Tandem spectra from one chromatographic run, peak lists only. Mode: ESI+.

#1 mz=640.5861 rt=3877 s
Ion m/z | Intensity
----- | -----
296.3445 | 83
339.4107 | 80
341.3333 | 94
352.4182 | 176
412.4584 | 257
436.5335 | 58
468.4968 | 206
482.5356 | 168
496.5416 | 64
580.6036 | 94
594.7390 | 115
605.5860 | 121
622.7136 | 999
623.6116 | 113

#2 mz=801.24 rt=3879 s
Ion m/z | Intensity
----- | -----
184.1499 | 999
185.1373 | 104
423.4479 | 99
487.4346 | 104
605.6886 | 82
645.7465 | 155
659.6683 | 216
660.7959 | 173
741.8572 | 164
742.8609 | 225
743.7734 | 145
779.5801 | 80
782.7859 | 630
783.9061 | 646

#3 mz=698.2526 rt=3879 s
Ion m/z | Intensity
----- | -----
147.0653 | 157
149.0445 | 518
207.0320 | 204
221.0839 | 999
222.0843 | 408
225.0425 | 628
226.0426 | 228
239.0944 | 300
281.0504 | 353
282.0509 | 233
295.1024 | 283
296.1031 | 191
299.0611 | 251
300.0614 | 147

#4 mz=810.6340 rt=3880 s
Ion m/z | Intensity
----- | -----
294.3009 | 43
337.2941 | 32
390.2850 | 40
392.2834 | 999
393.0438 | 33
418.3541 | 37
419.3511 | 430
420.3043 | 39
446.3657 | 43
472.3613 | 108
474.3762 | 221
498.3511 | 107
669.6254 | 383
792.7024 | 241

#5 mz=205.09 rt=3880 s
Ion m/z | Intensity
----- | -----
97.0148 | 321
97.0807 | 366
120.9241 | 347
121.1011 | 580
128.1170 | 344
135.1165 | 999
177.0913 | 424
200.7682 | 408
205.0873 | 438

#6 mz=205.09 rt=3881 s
Ion m/z | Intensity
----- | -----
135.1603 | 90
149.0184 | 999
164.0759 | 79
187.1967 | 25
195.0735 | 46
202.7677 | 47

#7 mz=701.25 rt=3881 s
Ion m/z | Intensity
----- | -----
149.0446 | 641
207.0321 | 218
221.0841 | 999
222.0846 | 595
223.0807 | 459
225.0426 | 608
226.0429 | 320
227.0388 | 285
239.0945 | 314
281.0506 | 287
282.0511 | 261
283.0479 | 247
295.1024 | 209
296.1033 | 232

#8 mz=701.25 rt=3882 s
Ion m/z | Intensity
----- | -----
221.1247 | 430
222.1100 | 314
223.1103 | 258
295.1601 | 327
296.1260 | 362
297.1187 | 326
298.1019 | 192
369.1971 | 256
370.1879 | 411
371.1652 | 433
372.1384 | 358
446.1373 | 121
683.1352 | 232
684.2000 | 999

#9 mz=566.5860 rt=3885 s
Ion m/z | Intensity
----- | -----
239.2340 | 27
267.2656 | 999
295.2960 | 24
300.3213 | 160
548.6290 | 139
549.5327 | 147

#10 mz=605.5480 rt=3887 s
Ion m/z | Intensity
----- | -----
265.3278 | 486
283.3316 | 31
321.3584 | 30
341.3772 | 59
531.6855 | 24
569.7379 | 25
574.6574 | 129
575.6954 | 135
586.6959 | 714
587.6964 | 999

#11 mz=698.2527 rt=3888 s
Ion m/z | Intensity
----- | -----
147.0653 | 149
149.0444 | 449
167.0549 | 47
207.0319 | 201
209.0112 | 37
221.0838 | 999
225.0424 | 602
239.0944 | 314
281.0503 | 401
295.1022 | 335
299.0609 | 279
313.1131 | 35
355.0690 | 92
369.1210 | 150

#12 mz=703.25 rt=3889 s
Ion m/z | Intensity
----- | -----
149.0444 | 656
151.0412 | 355
184.0732 | 453
221.0840 | 753
222.0844 | 640
223.0808 | 999
224.0815 | 381
225.0424 | 477
226.0425 | 405
227.0390 | 572
241.0912 | 321
283.0476 | 380
297.0995 | 318
301.0581 | 257

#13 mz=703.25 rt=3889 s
Ion m/z | Intensity
----- | -----
221.0566 | 145
222.0487 | 158
223.0963 | 205
224.0909 | 107
296.1258 | 175
297.0984 | 249
298.1127 | 200
370.1634 | 101
371.1181 | 247
372.1296 | 323
373.1714 | 145
374.1890 | 100
684.8175 | 174
686.0647 | 999

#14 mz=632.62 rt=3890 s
Ion m/z | Intensity
----- | -----
95.0850 | 36
109.1008 | 27
121.1008 | 26
252.2682 | 126
253.2716 | 123
264.2680 | 911
265.2712 | 999
266.2746 | 224
282.2786 | 231
283.2818 | 243
284.2844 | 53
613.6088 | 80
614.6138 | 56
632.6282 | 72

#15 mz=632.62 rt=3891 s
Ion m/z | Intensity
----- | -----
264.3318 | 395
265.3067 | 400
266.2842 | 78
282.3079 | 50
283.3246 | 47
409.4412 | 25
601.7061 | 121
602.6828 | 80
613.7221 | 999
614.6646 | 533

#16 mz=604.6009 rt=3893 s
Ion m/z | Intensity
----- | -----
264.2758 | 786
282.2636 | 74
340.3698 | 48
574.5848 | 154
586.5679 | 999
587.3211 | 20

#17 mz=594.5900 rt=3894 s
Ion m/z | Intensity
----- | -----
239.2769 | 52
267.3044 | 93
282.3262 | 25
295.3498 | 100
310.3713 | 999
311.0054 | 31
323.3516 | 66
328.3542 | 356
576.7035 | 87

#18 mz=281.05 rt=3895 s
Ion m/z | Intensity
----- | -----
113.1379 | 50
137.0369 | 78
149.1210 | 84
151.1753 | 163
155.1261 | 73
205.1122 | 123
206.1469 | 439
207.0976 | 999
221.1270 | 118
223.2094 | 58
235.2114 | 63
235.9652 | 37
263.1699 | 734
265.1341 | 43

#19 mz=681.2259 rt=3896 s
Ion m/z | Intensity
----- | -----
383.3947 | 59
407.4719 | 63
576.6943 | 76
619.8513 | 54
620.7665 | 52
623.8016 | 92
624.8924 | 96
625.5898 | 999
645.7946 | 81
646.7983 | 59
662.7985 | 607
663.7505 | 857
664.7477 | 135
672.9143 | 56

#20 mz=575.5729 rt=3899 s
Ion m/z | Intensity
----- | -----
253.2305 | 125
267.2072 | 128
281.2365 | 134
309.2521 | 161
323.2504 | 165
337.3247 | 141
351.2766 | 142
365.3796 | 167
379.3697 | 134
393.4076 | 138
407.3973 | 131
435.4490 | 126
449.4418 | 130
557.5897 | 999

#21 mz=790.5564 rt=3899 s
Ion m/z | Intensity
----- | -----
124.9992 | 30
184.0728 | 999
185.0764 | 110
186.0772 | 35
605.5478 | 110

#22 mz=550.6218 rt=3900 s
Ion m/z | Intensity
----- | -----
300.3256 | 758
532.5417 | 999

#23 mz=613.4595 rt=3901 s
Ion m/z | Intensity
----- | -----
264.3019 | 112
265.2766 | 23
445.3029 | 33
496.6009 | 68
501.3729 | 254
539.3810 | 25
550.5941 | 22
557.3898 | 999
558.1641 | 23

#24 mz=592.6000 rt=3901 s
Ion m/z | Intensity
----- | -----
95.0851 | 33
97.1007 | 33
109.1004 | 28
111.1163 | 27
123.1165 | 38
265.2522 | 70
267.2678 | 24
295.2989 | 63
298.3121 | 21
324.3259 | 20
326.3387 | 24
564.6055 | 209
574.5927 | 118
592.6015 | 999

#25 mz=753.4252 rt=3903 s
Ion m/z | Intensity
----- | -----
340.0312 | 244
361.3994 | 359
379.3694 | 999
735.6398 | 100
736.4729 | 370

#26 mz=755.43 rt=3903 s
Ion m/z | Intensity
----- | -----
339.9540 | 170
341.0018 | 68
341.9951 | 167
361.4257 | 282
363.4393 | 168
379.4038 | 999
380.4444 | 577
381.3924 | 635
624.7903 | 26
698.5856 | 25
699.7014 | 35
736.4713 | 95
737.4857 | 264
738.4485 | 819

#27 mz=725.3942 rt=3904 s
Ion m/z | Intensity
----- | -----
95.0850 | 50
97.1007 | 21
109.1007 | 43
123.1165 | 30
340.0044 | 49
403.2016 | 42
407.2710 | 26
501.3113 | 152
557.3734 | 633
613.4364 | 999
669.4956 | 51

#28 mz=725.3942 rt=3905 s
Ion m/z | Intensity
----- | -----
333.3590 | 38
339.9702 | 38
351.3082 | 159
364.2429 | 34
365.2833 | 31
613.4550 | 80
669.5093 | 999
706.7077 | 30
707.7976 | 124
708.4832 | 80

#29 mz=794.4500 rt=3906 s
Ion m/z | Intensity
----- | -----
184.0262 | 302
264.2422 | 174
467.4528 | 117
495.4487 | 175
521.5029 | 215
577.5354 | 134
614.6055 | 386
653.5323 | 999
737.4974 | 216
738.5738 | 193
751.7371 | 156
775.7437 | 306
776.7531 | 472
777.7264 | 143

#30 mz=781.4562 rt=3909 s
Ion m/z | Intensity
----- | -----
389.3823 | 34
390.4457 | 37
391.3578 | 31
392.3629 | 86
393.4441 | 44
420.3262 | 31
639.6882 | 386
640.6912 | 999
721.7316 | 36
725.6779 | 55
746.1644 | 33
762.8434 | 103
763.8104 | 183
764.5987 | 81

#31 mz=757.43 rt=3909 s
Ion m/z | Intensity
----- | -----
281.0364 | 170
342.0417 | 200
343.1220 | 100
361.4400 | 112
362.3936 | 232
363.4404 | 436
379.3119 | 195
380.4097 | 642
381.4349 | 999
503.1203 | 181
697.7869 | 107
738.9821 | 311
739.8253 | 997
740.5422 | 766

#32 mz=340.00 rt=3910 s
Ion m/z | Intensity
----- | -----
91.0081 | 8
104.0161 | 20
105.0237 | 7
121.0190 | 15
124.0221 | 11
130.9912 | 142
168.9880 | 12
196.9828 | 50
216.9891 | 11
218.9848 | 29
230.0199 | 10
263.0105 | 16
276.0422 | 214
340.0041 | 999

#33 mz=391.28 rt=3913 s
Ion m/z | Intensity
----- | -----
71.1015 | 150
148.9916 | 999
167.0736 | 187
261.0820 | 153
279.1328 | 892
373.3675 | 64

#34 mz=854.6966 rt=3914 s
Ion m/z | Intensity
----- | -----
184.0551 | 993
185.0363 | 44
669.7587 | 25
712.8289 | 41
713.7312 | 999
742.7020 | 22
835.8630 | 25
836.8915 | 84

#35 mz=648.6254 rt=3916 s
Ion m/z | Intensity
----- | -----
151.1235 | 35
392.4721 | 24
588.5999 | 37
590.7461 | 24
592.5880 | 22
602.5853 | 22
604.7136 | 24
612.6427 | 93
616.7512 | 41
630.6568 | 999
631.6478 | 65

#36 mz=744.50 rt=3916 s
Ion m/z | Intensity
----- | -----
95.0846 | 27
109.1006 | 46
121.1022 | 27
123.1168 | 44
125.0242 | 26
184.0730 | 999
462.4702 | 28
603.5329 | 197
630.2435 | 34
657.2435 | 28
726.7281 | 112

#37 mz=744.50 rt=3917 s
Ion m/z | Intensity
----- | -----
184.0796 | 116
516.4631 | 39
602.9261 | 52
603.5880 | 713
684.6527 | 119
685.7110 | 44
686.8073 | 99
688.7482 | 47
708.7993 | 88
712.7086 | 50
714.5364 | 61
725.7692 | 277
726.7659 | 999
727.8242 | 87

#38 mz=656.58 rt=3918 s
Ion m/z | Intensity
----- | -----
262.2810 | 60
264.2682 | 20
411.3694 | 149
439.3975 | 999
440.0947 | 21
467.4143 | 154
626.6435 | 22
638.6138 | 192

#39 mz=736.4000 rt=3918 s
Ion m/z | Intensity
----- | -----
102.0339 | 24
122.9378 | 24
130.0158 | 28
184.0730 | 999
185.0764 | 254
186.0772 | 98
255.1561 | 144
256.1632 | 36
277.3481 | 24
283.1893 | 33
297.2048 | 56
347.3035 | 27
634.8127 | 28
718.6850 | 34

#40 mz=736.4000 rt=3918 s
Ion m/z | Intensity
----- | -----
184.0190 | 349
185.0936 | 85
255.0431 | 138
367.3884 | 61
551.4956 | 96
678.6498 | 62
679.6359 | 67
680.6189 | 120
690.9563 | 62
700.9443 | 126
701.6913 | 204
717.6560 | 309
718.7413 | 999
719.6404 | 341

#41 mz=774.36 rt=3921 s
Ion m/z | Intensity
----- | -----
184.0281 | 445
390.2514 | 85
393.2768 | 45
461.3873 | 59
632.7834 | 73
633.6531 | 999
713.7035 | 100
714.7182 | 66
715.7947 | 48
717.6993 | 47
737.7717 | 47
742.8001 | 45
755.7505 | 488
756.7451 | 414

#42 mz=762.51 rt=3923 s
Ion m/z | Intensity
----- | -----
184.0649 | 999
281.1352 | 185
282.0467 | 152
283.0748 | 284
431.2069 | 187
505.1744 | 298
506.1913 | 237
507.1340 | 310
577.5880 | 705
701.7662 | 132
727.7960 | 239
743.8311 | 240
744.8571 | 628
745.7419 | 252

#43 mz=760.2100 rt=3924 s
Ion m/z | Intensity
----- | -----
184.0692 | 999
281.0577 | 458
282.0547 | 251
283.0828 | 263
299.0993 | 96
429.1117 | 201
430.1193 | 140
431.1410 | 335
503.1400 | 253
504.1799 | 230
505.1667 | 671
619.7469 | 105
741.8293 | 245
742.8690 | 254

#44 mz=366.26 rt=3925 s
Ion m/z | Intensity
----- | -----
282.2312 | 196
292.3271 | 161
296.3142 | 218
307.2614 | 98
309.2235 | 128
311.2962 | 150
320.6820 | 287
321.3387 | 111
322.3640 | 104
331.2196 | 106
338.3658 | 109
339.3514 | 171
348.3630 | 999
349.3485 | 748

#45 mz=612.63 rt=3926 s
Ion m/z | Intensity
----- | -----
262.2368 | 999
264.2158 | 76
355.1417 | 39
356.1617 | 48
357.0517 | 86
368.4049 | 72
547.6685 | 33
554.5914 | 78
555.6306 | 90
556.5317 | 31
577.5931 | 43
593.6578 | 25
594.6160 | 293
595.6260 | 137

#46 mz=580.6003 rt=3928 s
Ion m/z | Intensity
----- | -----
123.1071 | 35
167.1467 | 56
313.3685 | 30
506.6939 | 25
522.7164 | 23
527.5923 | 106
534.6244 | 71
545.5928 | 999
561.7172 | 22
562.6813 | 153
563.6225 | 374

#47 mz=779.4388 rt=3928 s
Ion m/z | Intensity
----- | -----
339.9924 | 124
371.0158 | 121
372.0617 | 67
373.0024 | 50
405.4919 | 91
566.1579 | 44
594.3624 | 53
608.2200 | 61
622.2338 | 43
636.2528 | 68
650.3484 | 57
654.7368 | 46
760.8372 | 75
762.3796 | 999

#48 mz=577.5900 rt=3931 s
Ion m/z | Intensity
----- | -----
123.0923 | 29
137.1185 | 39
325.3157 | 29
409.4690 | 28
451.4724 | 28
479.5817 | 26
519.6035 | 49
520.6550 | 28
521.5936 | 40
535.5740 | 51
541.6469 | 188
558.5840 | 90
559.6346 | 999
560.7224 | 47

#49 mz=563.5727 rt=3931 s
Ion m/z | Intensity
----- | -----
95.0850 | 426
97.1006 | 461
107.0852 | 151
109.1008 | 999
111.1164 | 401
121.1008 | 202
123.1165 | 752
125.0958 | 294
125.1322 | 210
137.1320 | 328
149.1321 | 383
151.1479 | 227
191.1785 | 148
545.5619 | 188

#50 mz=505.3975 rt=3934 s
Ion m/z | Intensity
----- | -----
109.1191 | 68
123.0957 | 144
125.1097 | 46
137.1031 | 58
267.2458 | 51
281.0801 | 67
295.2501 | 50
306.3834 | 102
337.3538 | 51
431.7011 | 45
469.5735 | 63
486.7440 | 75
487.5853 | 999
488.5279 | 97

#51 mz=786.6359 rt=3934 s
Ion m/z | Intensity
----- | -----
95.0850 | 47
97.1008 | 25
109.1009 | 36
184.0731 | 636
239.2370 | 26
257.2471 | 48
294.3147 | 38
313.2733 | 999
321.3147 | 25
376.3930 | 74
392.2918 | 82
395.3512 | 490
423.3824 | 97
474.3699 | 175

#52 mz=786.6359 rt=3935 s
Ion m/z | Intensity
----- | -----
184.0637 | 37
313.2589 | 100
364.2562 | 66
392.2772 | 393
395.3687 | 114
423.3943 | 28
474.3552 | 999
475.0163 | 23
645.6405 | 32
768.6896 | 188

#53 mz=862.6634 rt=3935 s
Ion m/z | Intensity
----- | -----
93.0694 | 42
95.0850 | 56
107.0851 | 40
109.1007 | 34
119.0852 | 32
121.1008 | 52
133.1008 | 33
135.1166 | 36
184.0730 | 54
311.2936 | 41
376.3927 | 142
389.3041 | 999
391.3201 | 34
474.3693 | 233

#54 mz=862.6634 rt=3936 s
Ion m/z | Intensity
----- | -----
389.2967 | 206
472.3792 | 32
474.3589 | 999
475.0708 | 27
721.6732 | 47
844.7117 | 143

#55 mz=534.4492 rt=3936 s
Ion m/z | Intensity
----- | -----
95.0850 | 760
97.1006 | 770
109.1006 | 860
111.1162 | 505
123.1162 | 781
137.1321 | 367
240.2686 | 351
268.2990 | 999
282.2775 | 843
284.2935 | 681
296.3293 | 715
308.3311 | 392
504.5504 | 380
516.5057 | 420

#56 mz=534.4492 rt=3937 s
Ion m/z | Intensity
----- | -----
476.5791 | 175
490.5784 | 100
492.5739 | 69
502.5395 | 54
504.6819 | 83
515.6621 | 87
516.6132 | 999
517.5523 | 195

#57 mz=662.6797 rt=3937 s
Ion m/z | Intensity
----- | -----
95.0849 | 174
97.1005 | 147
109.1008 | 261
111.1164 | 103
121.1005 | 77
123.1164 | 274
137.1316 | 117
151.1471 | 67
165.1623 | 57
308.3301 | 74
340.3559 | 183
615.3727 | 49
644.6695 | 416
662.6808 | 999

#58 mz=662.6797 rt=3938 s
Ion m/z | Intensity
----- | -----
406.4393 | 30
434.4478 | 33
518.4410 | 28
551.2296 | 33
588.7584 | 22
602.6594 | 38
604.6884 | 23
607.3229 | 291
616.6773 | 26
626.6910 | 39
630.6296 | 41
644.6501 | 644
645.6072 | 114
662.6789 | 999

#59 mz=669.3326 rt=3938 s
Ion m/z | Intensity
----- | -----
282.2784 | 512
300.2888 | 594
324.3618 | 999
352.3930 | 358
482.4915 | 366
496.5074 | 714
510.5232 | 792
524.5381 | 955
538.5540 | 989
552.5695 | 893
566.5855 | 914
580.6009 | 498
650.6298 | 585
650.6909 | 599

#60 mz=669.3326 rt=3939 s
Ion m/z | Intensity
----- | -----
295.2408 | 68
324.3502 | 62
496.5945 | 44
510.5635 | 38
524.6097 | 41
538.5623 | 55
552.6246 | 59
566.6318 | 59
613.6028 | 43
632.6816 | 65
633.6937 | 47
650.7139 | 999
651.7052 | 757
652.3491 | 87

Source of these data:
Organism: Homo sapiens
Acquired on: LTQ Orbitrap Velos
Preparation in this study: MPLEx chloroform/methanol extraction, lipid (organic) phase analysed by LC-MS/MS on LTQ Orbitrap Velos, HSS T3 column, positive mode.
This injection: extract: MPLEx chloroform phase (lipids); time: 48 h; method: lipidomics, positive mode, HSS T3 column, LTQ Orbitrap Velos; treatment: mock infection; material: primary human microvascular endothelial cells
Data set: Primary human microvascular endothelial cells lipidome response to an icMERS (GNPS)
